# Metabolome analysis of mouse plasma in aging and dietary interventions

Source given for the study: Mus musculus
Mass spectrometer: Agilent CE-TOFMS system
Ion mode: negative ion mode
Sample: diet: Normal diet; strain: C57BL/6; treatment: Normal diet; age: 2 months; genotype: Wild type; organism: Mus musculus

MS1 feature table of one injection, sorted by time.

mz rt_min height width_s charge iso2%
119.911 18.19 7.9e3 6 - -
121.933 18.19 1.5e3 5 - -
60.148 18.20 7.8e3 10 - -
61.746 18.21 1.6e3 7 - -
59.983 18.23 1.3e4 4 - -
60.121 18.23 9.0e3 9 - -
92.218 18.23 3.5e3 9 - -
92.336 18.23 2.6e3 6 - -
60.166 18.24 7.1e3 19 - -
92.369 18.24 2.4e3 4 - -
121.868 18.24 1.5e3 7 - -
60.401 18.25 4.8e3 11 - -
58.588 18.25 3.6e3 3 - -
124.040 18.25 1.8e3 8 - -
120.946 18.26 2.6e3 3 - -
119.644 18.27 1.4e4 3 - -
60.184 18.27 7.1e3 9 - -
58.794 18.28 4.2e3 7 - -
120.645 18.28 3.8e3 7 - -
61.090 18.28 3.2e3 6 - -
682.029 18.28 1.8e3 21 - -
59.744 18.29 1.2e4 8 - -
61.450 18.29 2.1e3 8 - -
61.363 18.29 2.0e3 7 - -
124.034 18.29 1.5e3 3 - -
120.319 18.30 5.3e3 6 - -
60.347 18.30 5.2e3 6 - -
121.176 18.33 2.6e3 5 - -
682.021 18.34 1.8e3 6 - -
121.490 18.35 1.9e3 4 - -
118.971 18.36 1.9e3 9 - -
61.536 18.36 1.8e3 7 - -
58.972 18.37 4.6e3 5 - -
58.847 18.38 4.4e3 15 - -
118.933 18.38 1.7e3 5 - -
96.974 18.38 1.5e3 35 - -
61.555 18.39 1.8e3 8 - -
124.040 18.39 1.5e3 7 - -
92.549 18.40 1.5e3 5 - -
59.698 18.41 1.4e4 5 - -
121.496 18.41 2.0e3 7 - -
75.983 18.41 1.7e3 9 - -
121.881 18.41 1.7e3 13 - -
91.035 18.43 2.4e3 7 - -
77.024 18.43 1.7e3 14 - -
61.774 18.43 1.5e3 9 - -
59.983 18.44 1.4e4 21 - -
61.190 18.44 2.7e3 8 - -
60.383 18.45 5.0e3 9 - -
121.708 18.47 1.5e3 4 - -
61.948 18.47 1.5e3 4 - -
120.479 18.48 4.4e3 7 - -
58.642 18.48 4.0e3 6 - -
682.023 18.48 1.9e3 19 - -
58.865 18.49 4.2e3 5 - -
118.204 18.49 2.2e3 6 - -
92.336 18.50 2.6e3 7 - -
61.436 18.50 2.0e3 5 - -
123.994 18.50 2.0e3 9 - -
96.973 18.50 1.6e3 3 - -
119.860 18.53 9.3e3 6 - -
60.184 18.53 6.9e3 11 - -
118.015 18.53 1.9e3 7 - -
194.983 18.53 1.5e3 9 - -
60.945 18.54 2.5e3 4 - -
118.129 18.55 2.1e3 3 - -
121.142 18.56 3.2e3 7 - -
120.753 18.56 3.1e3 6 - -
58.500 18.56 2.3e3 4 - -
92.191 18.57 3.7e3 4 - -
59.761 18.58 1.1e4 5 - -
121.484 18.58 1.9e3 3 - -
121.695 18.58 1.8e3 6 - -
106.022 18.58 1.8e3 7 - -
60.464 18.61 4.4e3 9 - -
60.564 18.61 3.9e3 7 - -
61.801 18.61 1.5e3 4 - -
60.117 18.63 9.3e3 5 - -
120.173 18.63 8.2e3 16 - -
61.149 18.64 2.6e3 5 - -
194.989 18.64 1.8e3 25 - -
58.485 18.66 2.2e3 5 - -
123.989 18.66 2.1e3 5 - -
106.025 18.66 1.9e3 9 - -
89.028 18.66 1.5e3 5 - -
92.132 18.68 8.2e3 3 - -
60.166 18.68 6.9e3 8 - -
118.261 18.68 2.2e3 9 - -
120.728 18.69 3.2e3 6 - -
62.032 18.69 2.7e3 9 - -
77.997 18.69 2.7e3 10 - -
134.044 18.69 2.3e3 61 - -
58.794 18.70 4.2e3 5 - -
121.714 18.70 1.6e3 5 - -
58.625 18.73 3.8e3 5 - -
194.984 18.73 1.7e3 9 - -
118.806 18.74 1.8e3 6 - -
60.157 18.76 7.5e3 3 - -
119.988 18.77 6.9e3 9 - -
60.220 18.77 6.4e3 6 - -
60.437 18.77 4.6e3 5 - -
120.600 18.77 3.7e3 5 - -
77.993 18.77 2.7e3 5 - -
118.211 18.78 2.2e3 5 - -
118.629 18.78 1.8e3 7 - -
124.040 18.78 1.6e3 8 - -
61.728 18.78 1.5e3 5 - -
123.989 18.79 1.9e3 3 - -
61.760 18.79 1.6e3 3 - -
120.460 18.82 4.3e3 5 - -
58.554 18.82 3.2e3 5 - -
96.969 18.82 1.7e3 7 - -
120.173 18.83 7.9e3 6 - -
120.945 18.83 2.6e3 4 - -
77.023 18.83 1.8e3 5 - -
62.057 18.83 1.5e3 9 - -
59.979 18.84 1.3e4 3 - -
119.962 18.84 7.4e3 7 - -
58.942 18.84 4.7e3 5 - -
92.425 18.84 1.9e3 5 - -
118.742 18.84 1.8e3 6 - -
60.166 18.85 7.3e3 5 - -
60.207 18.85 6.7e3 13 - -
120.536 18.85 4.0e3 5 - -
60.654 18.85 3.5e3 5 - -
60.093 18.86 1.1e4 120 - -
118.426 18.86 2.1e3 4 - -
118.552 18.86 2.0e3 8 - -
118.933 18.86 1.9e3 5 - -
61.463 18.86 1.8e3 5 - -
120.204 18.88 7.8e3 5 - -
60.324 18.88 5.3e3 5 - -
92.132 18.89 8.0e3 5 - -
60.184 18.89 7.1e3 24 - -
61.090 18.89 3.3e3 15 - -
62.028 18.89 2.4e3 5 - -
92.392 18.89 2.4e3 6 - -
123.990 18.89 1.9e3 9 - -
118.882 18.89 1.8e3 5 - -
92.191 18.90 3.9e3 17 - -
120.677 18.92 3.5e3 5 - -
121.342 18.95 2.3e3 5 - -
59.761 18.96 1.1e4 7 - -
144.991 18.96 1.6e3 13 - -
59.954 18.97 7.9e3 7 - -
682.021 18.97 1.8e3 9 - -
61.500 18.97 1.8e3 7 - -
59.743 18.98 1.1e4 3 - -
58.642 18.98 4.1e3 10 - -
60.940 18.98 2.6e3 3 - -
92.313 18.98 2.6e3 4 - -
61.847 18.98 1.5e3 12 - -
77.995 18.99 3.2e3 70 - -
92.269 18.99 3.0e3 6 - -
59.868 19.00 9.4e3 5 - -
118.350 19.00 2.3e3 7 - -
118.743 19.02 1.8e3 6 - -
137.044 19.02 1.6e3 7 - -
61.409 19.04 2.0e3 6 - -
77.023 19.04 1.8e3 12 - -
59.983 19.05 1.4e4 13 - -
60.374 19.05 5.2e3 10 - -
122.099 19.05 1.5e3 4 - -
59.806 19.06 1.0e4 7 - -
92.219 19.06 3.3e3 6 - -
122.047 19.07 2.8e3 6 - -
120.173 19.08 8.2e3 12 - -
60.922 19.08 2.7e3 6 - -
118.933 19.10 1.9e3 6 - -
59.979 19.12 1.3e4 11 - -
60.754 19.12 3.2e3 9 - -
61.422 19.12 2.0e3 8 - -
118.616 19.12 1.9e3 6 - -
59.841 19.13 9.8e3 4 - -
61.359 19.15 2.0e3 6 - -
121.471 19.15 1.9e3 6 - -
121.753 19.15 1.5e3 3 - -
119.561 19.17 1.6e4 5 - -
118.198 19.17 2.2e3 5 - -
118.565 19.17 1.9e3 8 - -
61.591 19.17 1.8e3 6 - -
120.173 19.18 8.1e3 11 - -
60.827 19.19 2.8e3 4 - -
94.015 19.20 3.8e3 115 - -
118.971 19.20 1.8e3 7 - -
106.025 19.20 1.8e3 18 - -
61.701 19.20 1.6e3 5 - -
92.291 19.22 2.6e3 5 - -
118.527 19.22 1.8e3 5 - -
60.772 19.23 2.9e3 3 - -
144.996 19.23 1.5e3 45 - -
61.286 19.24 2.3e3 7 - -
92.133 19.25 8.0e3 7 - -
118.698 19.25 1.9e3 5 - -
682.023 19.25 1.8e3 11 - -
60.700 19.26 3.2e3 3 - -
61.090 19.26 3.1e3 7 - -
92.219 19.27 3.2e3 7 - -
60.129 19.28 8.8e3 7 - -
120.447 19.28 4.7e3 6 - -
60.645 19.28 3.6e3 5 - -
120.210 19.29 7.0e3 7 - -
134.044 19.31 2.3e3 19 - -
118.704 19.33 1.8e3 4 - -
137.048 19.33 1.7e3 60 - -
96.969 19.33 1.5e3 18 - -
58.669 19.34 4.1e3 7 - -
121.176 19.34 2.6e3 5 - -
60.207 19.35 6.4e3 7 - -
92.224 19.35 3.6e3 8 - -
120.997 19.37 2.8e3 4 - -
121.477 19.37 2.0e3 5 - -
91.036 19.37 1.6e3 5 - -
60.121 19.38 9.5e3 8 - -
92.258 19.38 2.9e3 11 - -
61.582 19.38 1.8e3 4 - -
59.983 19.43 1.4e4 15 - -
92.132 19.43 8.3e3 18 - -
60.166 19.44 7.2e3 21 - -
121.355 19.45 2.2e3 9 - -
119.815 19.46 9.4e3 5 - -
60.451 19.46 4.4e3 7 - -
62.024 19.46 2.5e3 3 - -
118.268 19.46 2.3e3 7 - -
60.184 19.47 7.3e3 35 - -
118.616 19.47 1.9e3 4 - -
59.979 19.48 1.3e4 9 - -
59.914 19.48 8.5e3 4 - -
106.021 19.48 1.8e3 14 - -
61.195 19.49 2.5e3 5 - -
123.993 19.49 1.7e3 3 - -
124.035 19.49 1.6e3 9 - -
61.929 19.49 1.5e3 7 - -
58.856 19.51 4.2e3 3 - -
121.420 19.51 2.0e3 3 - -
194.989 19.51 1.7e3 25 - -
62.028 19.52 2.4e3 4 - -
106.025 19.53 1.6e3 6 - -
60.117 19.54 9.2e3 8 - -
120.242 19.55 6.5e3 5 - -
120.440 19.55 4.5e3 5 - -
236.074 19.55 2.4e3 17 - -
118.730 19.55 1.8e3 5 - -
144.991 19.55 1.7e3 17 - -
61.770 19.55 1.5e3 8 - -
92.314 19.56 2.6e3 5 - -
61.226 19.56 2.3e3 6 - -
124.040 19.56 1.7e3 20 - -
60.777 19.57 3.2e3 13 - -
118.971 19.57 1.9e3 26 - -
58.892 19.58 4.1e3 11 - -
121.137 19.58 2.9e3 5 - -
60.754 19.59 3.1e3 5 - -
118.035 19.59 2.0e3 6 - -
60.654 19.61 3.5e3 6 - -
696.031 19.61 1.5e3 27 - -
60.202 19.62 6.6e3 11 - -
60.841 19.62 2.9e3 5 - -
118.400 19.62 2.0e3 5 - -
75.980 19.63 2.2e3 96 - -
121.343 19.63 2.1e3 5 - -
61.628 19.63 1.7e3 6 - -
119.585 19.64 1.6e4 7 - -
59.747 19.64 1.2e4 3 - -
123.994 19.64 2.2e3 9 - -
59.983 19.65 1.4e4 11 - -
286.059 19.65 1.6e3 19 - -
120.600 19.66 3.7e3 5 - -
120.830 19.66 3.1e3 9 - -
60.927 19.66 2.7e3 5 - -
61.163 19.66 2.4e3 6 - -
134.044 19.66 2.3e3 18 - -
118.072 19.66 2.0e3 6 - -
121.765 19.66 1.6e3 9 - -
194.984 19.67 1.6e3 15 - -
121.881 19.67 1.5e3 9 - -
121.253 19.69 2.3e3 6 - -
121.849 19.69 1.5e3 7 - -
120.933 19.71 2.6e3 7 - -
121.432 19.71 2.0e3 5 - -
92.342 19.72 2.5e3 5 - -
121.868 19.72 1.5e3 5 - -
120.211 19.73 6.8e3 7 - -
682.029 19.73 1.8e3 5 - -
121.304 19.74 2.3e3 10 - -
120.383 19.75 5.3e3 5 - -
60.763 19.75 3.1e3 3 - -
120.396 19.76 4.8e3 5 - -
61.117 19.76 2.8e3 6 - -
59.801 19.77 1.1e4 4 - -
59.905 19.77 8.4e3 7 - -
60.166 19.77 7.4e3 18 - -
60.356 19.77 5.1e3 6 - -
96.969 19.77 1.5e3 6 - -
92.145 19.78 7.9e3 5 - -
120.690 19.78 3.5e3 6 - -
120.728 19.78 3.3e3 6 - -
61.090 19.78 3.1e3 9 - -
120.779 19.78 3.1e3 6 - -
61.336 19.78 2.0e3 9 - -
60.437 19.80 4.5e3 4 - -
58.910 19.80 4.1e3 7 - -
118.249 19.80 2.1e3 6 - -
60.329 19.81 5.5e3 14 - -
61.172 19.82 2.6e3 5 - -
120.856 19.83 2.8e3 7 - -
144.996 19.83 1.5e3 6 - -
58.937 19.87 4.7e3 5 - -
106.021 19.87 1.8e3 20 - -
59.954 19.88 7.8e3 9 - -
121.561 19.88 1.8e3 5 - -
58.838 19.91 4.3e3 6 - -
61.372 19.91 2.0e3 6 - -
60.356 19.92 5.1e3 7 - -
61.564 19.92 1.7e3 4 - -
61.692 19.93 1.6e3 5 - -
60.655 19.94 3.5e3 5 - -
118.489 19.94 2.0e3 5 - -
121.856 19.94 1.5e3 11 - -
120.498 19.95 4.1e3 5 - -
92.314 19.95 2.6e3 8 - -
94.018 19.96 3.5e3 5 - -
118.110 19.96 2.0e3 7 - -
123.990 19.96 1.9e3 8 - -
60.121 19.97 9.7e3 5 - -
144.991 19.98 1.5e3 7 - -
121.163 20.00 2.8e3 5 - -
134.047 20.00 2.4e3 6 - -
61.317 20.00 2.2e3 6 - -
121.265 20.01 2.3e3 6 - -
118.755 20.03 1.8e3 11 - -
121.714 20.03 1.6e3 4 - -
137.043 20.03 1.6e3 8 - -
121.477 20.04 2.0e3 5 - -
60.338 20.05 5.3e3 5 - -
120.990 20.05 2.5e3 7 - -
250.092 20.05 2.1e3 17 - -
120.581 20.06 3.8e3 6 - -
61.227 20.06 2.3e3 3 - -
118.097 20.06 2.1e3 4 - -
120.409 20.08 4.7e3 7 - -
61.907 20.10 1.5e3 5 - -
60.523 20.11 4.1e3 7 - -
61.504 20.13 1.8e3 4 - -
121.817 20.13 1.6e3 3 - -
61.090 20.14 3.2e3 13 - -
61.537 20.14 1.8e3 6 - -
194.984 20.14 1.8e3 23 - -
60.166 20.15 7.3e3 10 - -
60.184 20.15 7.1e3 31 - -
121.182 20.15 2.9e3 5 - -
120.984 20.15 2.7e3 6 - -
121.778 20.15 1.6e3 5 - -
77.026 20.15 1.6e3 5 - -
121.740 20.15 1.5e3 4 - -
120.294 20.16 6.0e3 7 - -
144.996 20.16 1.5e3 15 - -
118.047 20.17 2.1e3 5 - -
60.877 20.18 2.7e3 9 - -
94.015 20.20 3.9e3 75 - -
60.618 20.21 3.7e3 9 - -
120.696 20.21 3.5e3 7 - -
118.875 20.21 1.7e3 5 - -
60.293 20.22 5.9e3 5 - -
121.766 20.22 1.5e3 4 - -
60.093 20.23 1.1e4 26 - -
62.033 20.23 2.4e3 9 - -
118.249 20.23 2.1e3 6 - -
121.676 20.23 1.7e3 9 - -
96.970 20.23 1.6e3 6 - -
118.287 20.26 2.1e3 5 - -
120.173 20.27 8.4e3 13 - -
59.878 20.29 9.0e3 6 - -
61.738 20.29 1.6e3 6 - -
77.023 20.30 1.6e3 11 - -
60.239 20.31 6.2e3 4 - -
61.090 20.32 3.2e3 4 - -
60.211 20.33 7.0e3 7 - -
137.048 20.33 1.6e3 5 - -
60.790 20.34 3.0e3 6 - -
118.793 20.34 1.7e3 4 - -
96.973 20.34 1.6e3 19 - -
92.191 20.36 3.7e3 9 - -
134.044 20.36 2.7e3 33 - -
118.489 20.36 2.2e3 5 - -
118.464 20.37 1.9e3 4 - -
60.247 20.39 6.1e3 5 - -
59.983 20.40 1.4e4 13 - -
120.677 20.40 3.4e3 6 - -
121.458 20.40 1.9e3 7 - -
120.920 20.41 2.8e3 6 - -
62.028 20.41 2.5e3 5 - -
58.517 20.42 2.8e3 7 - -
682.023 20.42 1.9e3 104 - -
123.993 20.42 1.9e3 8 - -
120.325 20.43 5.8e3 5 - -
58.972 20.44 4.7e3 7 - -
60.709 20.44 3.1e3 5 - -
199.170 20.44 2.9e3 7 - -
60.365 20.45 5.2e3 3 - -
